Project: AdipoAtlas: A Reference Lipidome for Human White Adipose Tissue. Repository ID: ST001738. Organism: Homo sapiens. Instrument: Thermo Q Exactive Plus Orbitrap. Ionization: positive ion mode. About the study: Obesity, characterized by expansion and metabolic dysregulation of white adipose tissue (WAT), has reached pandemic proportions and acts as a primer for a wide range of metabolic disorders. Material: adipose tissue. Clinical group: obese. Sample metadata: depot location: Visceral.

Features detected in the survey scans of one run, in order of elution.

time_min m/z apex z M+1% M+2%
21.90 793.631 6.5e5 - - -
21.93 141.000 5.1e6 - - -
21.93 223.096 1.6e6 - - -
21.94 118.065 2.0e6 - - -
21.95 114.092 1.8e6 - - -
21.95 767.615 8.3e5 - - -
21.95 762.660 7.6e5 - - -
21.95 788.675 6.7e5 - - -
21.95 829.715 6.7e5 - - -
21.96 159.011 2.7e6 - - -
21.97 214.098 5.9e5 - - -
21.98 673.629 2.7e6 - - -
21.98 805.706 1.9e6 1 60 17
21.98 651.648 1.4e6 1 24 -
22.01 650.644 2.9e6 - - -
22.01 223.096 1.6e6 - - -
22.01 632.634 1.0e6 1 53 -
22.02 672.626 5.4e6 - - -
22.02 177.055 3.3e6 - - -
22.02 103.956 8.9e5 - - -
22.02 688.600 7.3e5 1 46 -
22.03 674.633 5.9e5 1 18 -
22.06 158.154 1.1e6 - - -
22.07 699.595 1.6e6 1 46 14
22.07 721.577 1.5e6 1 51 13
22.07 819.647 6.2e5 1 46 18
22.09 141.000 5.7e6 - - -
22.09 159.011 2.7e6 - - -
22.10 214.084 1.6e6 - - -
22.10 220.935 7.2e5 - - -
22.13 214.085 1.4e6 - - -
22.15 177.055 3.4e6 - - -
22.15 216.923 9.9e5 - - -
22.17 214.095 1.5e6 - - -
22.17 856.715 6.6e5 - - -
22.18 212.074 2.5e6 - - -
22.18 223.096 1.7e6 - - -
22.18 214.098 6.4e5 - - -
22.19 118.065 1.9e6 - - -
22.20 102.092 2.9e6 - - -
22.20 288.922 1.1e6 - - -
22.20 362.926 8.4e5 - - -
22.21 141.000 5.7e6 - - -
22.25 223.096 1.8e6 - - -
22.25 214.084 1.7e6 - - -
22.26 897.751 2.6e6 1 59 20
22.26 871.735 1.1e6 1 59 22
22.26 892.796 1.0e6 1 53 21
22.26 924.770 6.0e5 1 34 -
22.28 141.000 5.6e6 - - -
22.28 159.030 1.3e6 - - -
22.28 214.098 6.9e5 - - -
22.30 923.767 9.4e5 - - -
22.30 913.725 6.1e5 - - -
22.31 223.096 1.7e6 - - -
22.31 430.914 7.9e5 - - -
22.33 102.092 3.2e6 - - -
22.33 149.023 3.0e6 - - -
22.33 976.778 6.9e5 1 64 -
22.35 759.589 8.0e5 - - -
22.40 114.092 1.8e6 - - -
22.41 664.660 5.4e6 1 47 11
22.41 738.660 3.7e6 1 52 13
22.41 743.615 2.7e6 1 49 -
22.41 646.649 1.5e6 1 57 16
22.41 717.600 1.3e6 1 43 -
22.41 702.616 8.0e5 1 47 -
22.42 712.644 1.9e6 1 50 14
22.43 223.096 1.8e6 - - -
22.46 102.128 6.2e5 - - -
22.46 171.138 5.9e5 - - -
22.47 102.092 2.6e6 - - -
22.47 159.011 2.9e6 - - -
22.47 785.605 8.9e5 - - -
22.48 764.676 3.6e6 1 49 -
22.48 790.691 3.0e6 1 47 14
22.48 795.647 2.8e6 1 47 -
22.48 769.631 2.6e6 1 60 15
22.48 811.621 8.8e5 1 53 20
22.53 114.092 1.7e6 - - -
22.54 141.000 5.6e6 - - -
22.54 149.023 2.9e6 - - -
22.55 217.089 1.5e6 - - -
22.56 160.023 9.0e5 - - -
22.56 103.956 7.7e5 - - -
22.57 118.065 1.9e6 - - -
22.58 141.000 5.3e6 - - -
22.58 102.092 2.8e6 - - -
22.58 214.085 2.0e6 - - -
22.59 226.951 4.1e6 - - -
22.59 159.011 2.7e6 - - -
22.59 114.092 1.8e6 - - -
22.60 805.706 1.6e6 1 57 20
22.61 816.707 3.8e6 1 53 15
22.61 821.662 3.5e6 1 56 18
22.61 837.636 1.2e6 1 58 17
22.64 102.092 4.0e6 - - -
22.66 177.055 3.6e6 1 13 -
22.66 196.170 6.3e5 - - -
22.67 144.982 4.8e6 - - -
22.69 149.023 3.3e6 1 10 -
22.73 141.000 5.5e6 - - -
22.75 102.092 5.1e6 - - -
22.75 842.723 1.9e6 1 60 19
22.75 284.295 6.6e5 - - -
22.76 847.678 2.0e6 1 60 19
22.76 114.092 1.8e6 - - -
22.76 863.652 7.0e5 1 56 22
22.77 223.096 1.7e6 - - -
22.77 869.742 9.6e5 - - -
22.77 591.496 8.4e5 - - -
22.80 144.982 4.7e6 - - -
22.81 873.694 1.4e6 1 58 -
22.81 925.783 6.4e5 1 71 21
22.81 889.668 5.9e5 - - -
22.82 149.023 3.2e6 - - -
22.83 158.964 1.0e6 - - -
22.85 899.767 1.0e6 1 78 -
22.86 159.011 2.8e6 - - -
22.86 338.342 8.1e5 - - -
22.87 144.982 4.4e6 - - -
22.88 899.709 1.2e6 1 71 21
22.89 226.951 4.2e6 - - -
22.89 214.085 1.6e6 - - -
22.89 214.095 1.5e6 - - -
22.90 141.000 5.7e6 - - -
22.90 236.071 2.1e6 - - -
22.90 118.065 1.8e6 - - -
22.90 672.595 8.1e5 1 51 -
22.90 252.045 5.8e5 - - -
22.92 159.011 2.7e6 - - -
22.92 677.551 9.0e5 - - -
22.93 141.000 5.7e6 - - -
22.97 144.982 4.0e6 - - -
22.97 114.092 1.9e6 - - -
22.97 1055.296 1.5e6 2 112 -
22.97 868.738 1.3e6 - - -
22.97 1057.295 8.7e5 - - -
23.00 141.000 5.3e6 - - -
23.00 1054.797 1.1e6 - - -
23.01 114.092 1.7e6 - - -
23.02 1056.795 1.3e6 1 37 -
23.03 102.092 3.0e6 - - -
23.03 223.096 1.7e6 - - -
23.04 149.023 3.0e6 - - -
23.04 813.636 1.5e6 - - -
23.04 787.621 1.2e6 1 50 12
23.04 1054.296 5.8e5 - - -
23.05 771.647 5.4e6 1 49 -
23.05 159.011 2.9e6 - - -
23.05 164.013 6.9e5 - - -
23.07 740.676 4.9e6 1 48 14
23.07 149.023 2.8e6 - - -
23.07 825.684 1.5e6 - - -
23.07 745.631 1.5e6 1 48 -
23.07 773.653 8.5e5 - - -
23.07 814.640 7.6e5 - - -
23.08 839.652 1.8e6 1 55 16
23.08 214.095 1.6e6 - - -
23.10 141.000 5.6e6 - - -
23.10 149.023 2.8e6 - - -
23.10 214.085 1.8e6 - - -
23.11 159.011 2.9e6 - - -
23.13 102.092 2.1e6 - - -
23.16 141.000 5.6e6 - - -
23.18 223.096 1.7e6 - - -
23.18 171.149 8.6e5 - - -
23.18 102.092 2.4e6 - - -
23.18 215.089 1.9e6 - - -
23.19 118.065 1.8e6 - - -
23.20 214.084 2.0e6 - - -
23.21 177.055 3.2e6 - - -
23.23 114.092 1.6e6 - - -
23.24 865.667 1.7e6 1 52 17
23.24 877.716 1.0e6 1 31 -
23.24 223.096 1.5e6 - - -
23.28 144.982 3.4e6 - - -
23.30 177.055 3.5e6 - - -
23.31 875.709 5.9e6 1 62 -
23.31 806.723 1.8e6 - - -
23.31 894.754 1.6e6 1 68 -
23.31 891.683 1.4e6 1 65 -
23.31 780.707 1.4e6 1 50 16
23.31 917.699 1.2e6 1 64 -
23.31 899.709 9.3e5 1 57 -
23.31 811.678 8.7e5 - - -
23.31 868.738 8.0e5 1 66 -
23.32 901.725 4.0e6 1 72 23
23.32 223.096 1.7e6 - - -
23.32 114.092 1.7e6 - - -
23.34 159.011 2.6e6 - - -
23.34 159.030 1.2e6 - - -
23.36 214.085 1.9e6 - - -
23.36 118.065 1.8e6 - - -
23.37 160.023 8.3e5 - - -
23.37 141.000 5.3e6 - - -
23.37 159.011 3.0e6 - - -
23.38 807.726 1.1e6 1 30 -
23.39 102.092 3.7e6 - - -
23.39 832.738 2.0e6 1 62 -
23.39 925.725 1.3e6 - - -
23.39 946.785 7.8e5 1 69 -
23.40 149.023 2.8e6 - - -
23.41 920.769 1.9e6 1 72 -
23.42 214.095 1.6e6 - - -
23.42 114.092 1.6e6 - - -
23.43 837.694 8.7e5 1 63 -
23.43 926.728 8.0e5 - - -
23.44 223.096 1.6e6 - - -
23.45 199.189 1.9e6 1 9 -
23.45 159.030 1.2e6 - - -
23.45 145.017 6.7e5 - - -
23.46 158.964 8.9e5 - - -
23.46 863.709 7.9e5 1 56 18
23.47 114.092 1.5e6 - - -
23.47 859.757 7.9e5 - - -
23.48 214.085 1.8e6 - - -
23.49 159.011 3.0e6 - - -
23.49 705.582 7.6e5 1 43 12
23.50 858.754 1.4e6 - - -
23.50 884.770 6.3e5 1 53 -
23.52 146.980 1.1e6 - - -
23.53 700.627 2.3e6 1 49 10
23.53 927.741 1.1e6 1 58 21
23.53 171.149 7.6e5 1 11 -
23.54 214.084 1.8e6 - - -
23.56 102.092 2.7e6 - - -
23.57 922.785 4.7e6 1 59 -
23.57 118.065 1.7e6 - - -
23.57 841.668 1.5e6 1 54 -
23.57 948.801 1.0e6 1 60 -
23.57 801.685 6.3e5 - - -
23.57 815.652 5.8e5 1 51 -
23.60 214.095 1.6e6 - - -
23.60 924.792 9.1e5 - - -
23.61 799.678 3.8e6 - - -
23.61 823.748 2.3e6 - - -
23.61 114.092 1.4e6 - - -
23.61 868.687 1.1e6 - - -
23.61 797.732 1.0e6 - - -
23.61 521.456 6.0e5 1 38 -
23.62 141.000 5.8e6 - - -
23.62 159.011 2.9e6 - - -
23.62 214.084 1.7e6 - - -
23.62 159.030 1.2e6 - - -
23.62 160.023 8.2e5 - - -
23.63 796.729 5.8e6 - - -
23.63 102.092 4.2e6 1 6 -
23.63 800.681 2.1e6 - - -
23.63 867.683 1.6e6 - - -
23.63 523.472 8.9e5 - - -
23.63 773.663 6.1e5 1 39 -
23.64 144.982 2.1e6 - - -
23.66 100.076 5.9e6 - - -
23.68 214.095 1.4e6 - - -
23.69 214.085 1.2e6 - - -
23.71 903.740 4.6e6 1 59 19
23.71 118.065 1.7e6 - - -
23.72 214.084 1.8e6 - - -
23.73 141.000 5.9e6 - - -
23.73 159.030 1.3e6 - - -
23.73 214.082 7.9e5 - - -
23.74 919.715 7.0e5 1 71 -
23.75 177.055 2.4e6 - - -
23.75 893.699 1.8e6 - - -
23.76 102.092 2.9e6 - - -
23.78 214.095 1.6e6 - - -
23.80 144.982 2.3e6 - - -
23.81 159.011 3.0e6 - - -
23.81 948.800 1.2e6 - - -
23.81 894.702 1.1e6 1 29 -
23.81 141.000 5.7e6 - - -
23.81 159.030 1.4e6 - - -
23.81 114.092 1.3e6 - - -
23.83 922.785 4.9e6 1 65 -
23.83 949.804 8.9e5 - - -
23.85 226.951 2.5e6 1 5 -
23.88 121.123 2.2e6 - - -
23.88 927.740 1.6e6 1 65 -
23.88 146.980 1.3e6 - - -
23.88 813.694 1.0e6 1 60 28
23.88 834.754 6.1e6 1 59 17
23.88 808.738 3.6e6 1 57 18
23.88 886.785 2.6e6 1 59 20
23.88 865.725 1.9e6 - - -
23.88 839.709 1.7e6 1 67 15
23.88 223.096 1.3e6 - - -
23.88 896.769 1.3e6 1 56 -
23.88 891.740 8.2e5 1 56 20
23.89 149.023 2.6e6 - - -
23.89 782.723 1.0e6 1 41 12
23.90 102.092 2.7e6 - - -
23.91 141.000 5.9e6 - - -
23.91 214.085 2.3e6 - - -
23.92 226.951 3.1e6 - - -
23.92 159.011 3.1e6 - - -
23.93 866.728 1.1e6 - - -
23.94 144.982 2.6e6 - - -
23.94 216.923 6.7e5 - - -
23.94 362.926 5.8e5 - - -
23.96 214.084 2.1e6 - - -
23.96 159.030 1.2e6 - - -
23.97 141.000 5.9e6 - - -
23.97 236.071 1.6e6 1 12 5
23.97 223.096 1.5e6 - - -
23.97 216.094 1.2e6 - - -
23.97 430.914 6.0e5 - - -
23.98 149.023 2.5e6 - - -
23.99 177.055 2.8e6 - - -
23.99 102.092 2.8e6 - - -
24.00 929.756 2.4e6 1 61 21
24.00 1093.305 1.6e6 2 88 -
24.00 950.816 1.2e6 1 80 29
24.00 1094.804 7.2e5 2 71 -
24.00 945.730 6.1e5 1 54 -
24.03 1092.805 1.9e6 - - -
24.04 149.023 2.4e6 - - -
24.05 114.092 1.4e6 - - -
24.06 102.092 2.9e6 - - -
24.06 869.699 1.4e6 1 67 21
24.07 214.094 1.6e6 - - -
24.09 100.087 1.7e6 - - -
24.09 907.762 8.7e5 - - -
24.12 160.023 8.8e5 - - -
24.12 100.087 8.6e5 - - -
24.13 905.756 4.0e6 1 65 -
24.13 827.709 2.6e6 - - -
24.13 100.199 1.8e6 - - -
24.13 549.487 1.0e6 1 41 11
24.13 575.503 7.2e5 1 56 -
24.13 852.782 8.1e5 1 23 -
24.14 100.088 3.0e6 - - -
24.14 159.030 1.2e6 - - -
24.15 874.826 7.3e5 - - -
24.16 141.000 5.3e6 - - -
24.16 100.199 1.8e6 - - -
24.16 825.763 1.7e6 1 22 -
24.16 100.198 6.9e5 - - -
24.16 577.519 5.8e5 1 40 -
24.18 102.092 2.6e6 - - -
24.18 828.712 1.6e6 1 27 -
24.18 100.087 1.2e6 3 11 -
24.19 523.472 6.2e5 - - -
24.20 215.095 6.4e5 - - -
24.21 921.731 6.6e5 - - -
24.22 100.076 6.0e6 - - -
24.22 881.747 2.4e6 - - -
24.22 895.714 2.1e6 1 62 -
24.22 947.727 7.8e5 1 47 19
24.23 144.982 2.1e6 - - -
24.26 926.816 3.5e6 - - -
24.26 928.823 8.0e5 - - -
24.26 100.076 6.1e6 - - -
24.26 118.065 1.8e6 - - -
24.27 141.000 4.5e6 - - -
24.29 927.820 2.3e6 - - -
24.30 214.084 1.9e6 - - -
24.31 177.055 2.6e6 - - -
24.32 141.000 5.7e6 - - -
24.32 212.074 2.4e6 - - -
24.33 226.951 2.4e6 - - -
24.33 114.092 1.3e6 - - -
24.33 100.076 6.1e6 - - -
24.35 141.000 5.3e6 - - -
24.35 214.095 1.6e6 - - -
24.36 888.801 4.2e6 - - -
24.36 149.023 2.5e6 - - -
24.36 160.023 8.2e5 - - -
24.36 890.807 7.7e5 - - -
24.37 216.096 1.6e6 - - -
24.37 159.030 1.3e6 - - -
24.38 214.085 1.8e6 - - -
24.39 159.011 3.1e6 - - -
24.39 177.055 2.8e6 - - -
24.40 889.804 2.4e6 - - -
24.40 868.744 2.0e6 - - -
24.40 952.832 7.7e5 1 82 28
24.41 883.714 8.6e5 - - -
24.44 144.982 2.5e6 - - -
24.45 836.769 5.5e6 1 59 16
24.45 867.740 3.4e6 - - -
24.45 121.122 2.1e6 - - -
24.45 864.792 1.9e6 1 18 -
24.45 893.756 1.4e6 1 66 22
24.45 931.772 1.1e6 1 73 25
24.45 914.816 6.3e5 1 51 -
24.45 841.725 1.9e6 1 60 21
24.45 430.914 6.5e5 - - -
24.46 141.000 5.5e6 - - -
24.46 223.096 1.4e6 - - -
24.46 189.097 8.0e5 - - -
24.47 214.085 1.8e6 - - -
24.49 226.951 3.7e6 - - -
24.51 236.071 2.2e6 - - -
24.51 146.980 1.3e6 - - -
24.51 160.023 9.4e5 - - -
24.52 177.055 2.8e6 - - -
24.52 223.096 1.4e6 - - -
24.52 362.926 6.9e5 - - -
24.52 810.754 8.5e5 - - -
